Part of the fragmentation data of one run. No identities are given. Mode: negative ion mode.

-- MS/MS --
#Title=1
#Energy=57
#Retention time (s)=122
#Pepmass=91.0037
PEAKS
86.3908(100)

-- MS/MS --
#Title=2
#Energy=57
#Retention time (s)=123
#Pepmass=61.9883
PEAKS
61.9883(100)

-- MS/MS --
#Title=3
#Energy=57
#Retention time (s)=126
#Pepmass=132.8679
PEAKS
69.0508(1)
92.1265(1)
132.8679(100)

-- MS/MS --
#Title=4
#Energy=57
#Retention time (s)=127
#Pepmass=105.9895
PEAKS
52.0695(3)
59.9964(100)
67.9591(3)
105.9890(12)

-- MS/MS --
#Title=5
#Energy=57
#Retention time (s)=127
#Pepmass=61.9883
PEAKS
61.9883(100)

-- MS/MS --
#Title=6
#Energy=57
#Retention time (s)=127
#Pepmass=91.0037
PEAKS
84.5850(100)

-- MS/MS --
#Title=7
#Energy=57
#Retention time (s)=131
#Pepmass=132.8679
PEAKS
55.0278(1)
132.8679(100)

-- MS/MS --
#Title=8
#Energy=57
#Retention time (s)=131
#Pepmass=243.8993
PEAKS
61.9883(100)
103.9200(4)
151.9143(3)
197.9066(15)
215.9195(2)
243.8996(34)

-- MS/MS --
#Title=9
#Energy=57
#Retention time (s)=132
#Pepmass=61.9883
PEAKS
61.9883(100)

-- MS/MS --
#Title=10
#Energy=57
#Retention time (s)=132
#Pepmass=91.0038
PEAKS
52.9195(85)
60.0398(91)
69.0389(93)
69.9436(79)
72.0629(100)
76.8981(80)
76.9470(97)

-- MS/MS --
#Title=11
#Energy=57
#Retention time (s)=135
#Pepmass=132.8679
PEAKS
59.0773(1)
132.8678(100)

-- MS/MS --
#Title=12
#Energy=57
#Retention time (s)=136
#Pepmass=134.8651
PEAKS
92.0252(1)
134.8654(100)

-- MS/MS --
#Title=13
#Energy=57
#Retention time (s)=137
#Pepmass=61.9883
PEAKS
61.9883(100)

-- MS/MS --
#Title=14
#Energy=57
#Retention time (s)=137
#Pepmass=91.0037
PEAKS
83.9907(100)

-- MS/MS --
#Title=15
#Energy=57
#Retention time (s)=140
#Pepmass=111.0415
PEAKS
68.0145(100)
79.9597(62)
104.8634(62)
111.0447(94)

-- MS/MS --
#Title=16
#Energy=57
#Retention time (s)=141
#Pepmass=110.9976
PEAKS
57.1269(89)
70.9954(100)
74.8658(99)

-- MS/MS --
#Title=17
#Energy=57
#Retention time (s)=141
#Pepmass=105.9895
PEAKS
58.9690(3)
59.9964(100)
79.9272(2)
105.9893(14)

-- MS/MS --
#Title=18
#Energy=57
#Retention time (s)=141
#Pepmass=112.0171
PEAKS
68.9958(100)

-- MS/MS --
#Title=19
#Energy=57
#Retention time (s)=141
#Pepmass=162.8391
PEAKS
61.9883(10)
100.0443(1)
103.0336(1)
127.0398(2)
162.8392(100)

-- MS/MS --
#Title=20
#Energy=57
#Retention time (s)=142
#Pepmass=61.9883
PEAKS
61.9883(100)

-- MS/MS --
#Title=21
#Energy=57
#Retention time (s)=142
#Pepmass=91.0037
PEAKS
56.9450(93)
59.9563(88)
60.9246(77)
65.9786(80)
72.0390(90)
72.8845(87)
75.9762(100)
78.0568(94)
78.9685(79)
84.0380(84)

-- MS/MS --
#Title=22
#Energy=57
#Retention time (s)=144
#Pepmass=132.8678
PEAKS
52.0501(1)
110.0402(1)
122.1489(1)
132.8679(100)

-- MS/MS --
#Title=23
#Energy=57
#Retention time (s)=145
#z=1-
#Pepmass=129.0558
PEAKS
99.9259(66)
129.0556(100)

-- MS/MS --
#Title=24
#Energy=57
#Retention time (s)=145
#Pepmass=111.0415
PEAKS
104.9055(95)
111.0424(100)

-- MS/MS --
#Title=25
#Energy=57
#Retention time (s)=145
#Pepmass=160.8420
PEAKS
61.9882(2)
116.9284(1)
160.8421(100)

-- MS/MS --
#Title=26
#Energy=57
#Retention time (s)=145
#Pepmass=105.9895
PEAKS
52.2997(2)
54.2819(2)
55.2834(3)
59.9964(100)
92.8053(3)
101.4821(3)
105.9894(15)

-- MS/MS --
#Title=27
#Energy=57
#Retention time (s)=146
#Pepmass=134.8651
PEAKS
103.8369(1)
134.8653(100)

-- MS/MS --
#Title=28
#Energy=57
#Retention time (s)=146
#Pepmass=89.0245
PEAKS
66.1785(22)
86.9794(24)
89.0246(100)

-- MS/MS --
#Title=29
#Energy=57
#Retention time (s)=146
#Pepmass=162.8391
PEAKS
61.9883(13)
89.9258(2)
140.1402(2)
162.8392(100)

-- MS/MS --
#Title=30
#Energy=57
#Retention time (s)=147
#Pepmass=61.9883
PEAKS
61.9883(100)

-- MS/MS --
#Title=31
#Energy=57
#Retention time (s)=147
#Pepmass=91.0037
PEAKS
68.0198(97)
75.9103(100)

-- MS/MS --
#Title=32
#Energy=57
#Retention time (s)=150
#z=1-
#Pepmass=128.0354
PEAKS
65.1711(5)
128.0353(100)

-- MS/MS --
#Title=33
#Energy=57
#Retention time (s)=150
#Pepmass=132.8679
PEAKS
132.8392(1)
132.8679(100)
132.8918(1)
132.9093(1)

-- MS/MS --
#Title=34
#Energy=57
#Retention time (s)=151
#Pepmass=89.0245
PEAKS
50.5929(21)
89.0243(100)

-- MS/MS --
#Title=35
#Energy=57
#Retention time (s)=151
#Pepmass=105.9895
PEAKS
56.0373(3)
59.9964(100)
79.9004(3)
105.9895(10)

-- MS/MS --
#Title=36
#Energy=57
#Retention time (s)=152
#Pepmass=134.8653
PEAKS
52.9355(1)
59.0889(1)
104.9034(1)
134.8654(100)

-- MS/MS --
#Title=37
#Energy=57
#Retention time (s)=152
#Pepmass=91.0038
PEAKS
91.0304(100)

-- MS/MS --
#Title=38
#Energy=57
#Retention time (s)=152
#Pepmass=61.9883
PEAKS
61.9883(100)

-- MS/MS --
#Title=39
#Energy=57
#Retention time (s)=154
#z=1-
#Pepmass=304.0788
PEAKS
61.9883(100)

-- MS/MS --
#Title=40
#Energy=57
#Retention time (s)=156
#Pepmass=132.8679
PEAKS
52.0323(1)
54.4696(1)
57.1184(1)
70.4945(1)
71.7045(1)
75.0892(1)
116.5653(1)
132.8679(100)

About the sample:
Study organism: Eggerthella lenta
Acquired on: Thermo Q Exactive HF hybrid Orbitrap
Run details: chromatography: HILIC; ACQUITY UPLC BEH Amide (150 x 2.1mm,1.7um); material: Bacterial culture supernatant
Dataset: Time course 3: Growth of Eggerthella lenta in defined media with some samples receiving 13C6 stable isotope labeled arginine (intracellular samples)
